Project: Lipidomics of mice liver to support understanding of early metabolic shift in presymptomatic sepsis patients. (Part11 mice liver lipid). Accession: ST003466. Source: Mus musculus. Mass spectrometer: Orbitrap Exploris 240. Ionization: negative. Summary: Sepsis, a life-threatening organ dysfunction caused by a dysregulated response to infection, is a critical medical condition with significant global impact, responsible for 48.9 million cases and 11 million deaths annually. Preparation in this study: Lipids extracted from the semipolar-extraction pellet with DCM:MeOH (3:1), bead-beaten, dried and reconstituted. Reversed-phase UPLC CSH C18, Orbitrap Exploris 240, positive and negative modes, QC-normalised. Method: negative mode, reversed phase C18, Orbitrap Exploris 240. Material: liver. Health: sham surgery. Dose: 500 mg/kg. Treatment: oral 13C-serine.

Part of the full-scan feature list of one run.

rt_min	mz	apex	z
11.82	827.488	8.6e4	1
11.82	836.385	8.1e4	-
11.83	826.356	1.8e5	-
11.83	755.528	7.5e4	-
11.88	818.530	8.4e4	-
11.91	200.859	9.8e4	-
11.93	882.622	1.2e5	1
12.01	242.898	7.5e4	-
12.02	803.628	2.0e5	1
12.03	829.643	1.3e5	1
12.03	776.560	8.8e4	-
12.05	756.555	9.2e4	-
12.05	910.512	6.4e4	-
12.06	200.859	2.3e5	-
12.07	352.854	1.0e5	-
12.07	303.939	9.4e4	-
12.07	219.892	8.0e4	-
12.07	361.889	7.4e4	-
12.07	367.906	7.0e4	-
12.07	429.877	6.4e4	-
12.07	225.798	6.0e4	-
12.07	299.919	6.0e4	-
12.07	305.936	5.7e4	-
12.08	848.543	8.2e4	1
12.08	221.889	5.8e4	-
12.09	1011.200	5.8e4	-
12.11	434.872	1.4e5	-
12.13	807.595	6.0e4	-
12.17	806.592	1.2e5	-
12.20	200.859	8.9e4	-
12.24	205.840	3.2e5	-
12.24	230.843	5.8e4	-
12.29	384.875	5.9e4	-
12.31	446.846	6.8e4	-
12.41	456.862	6.2e4	-
12.43	418.894	6.4e4	-
12.47	726.544	9.3e4	1
12.47	968.581	8.0e4	-
12.47	778.338	7.0e4	1
12.51	900.594	2.3e5	-
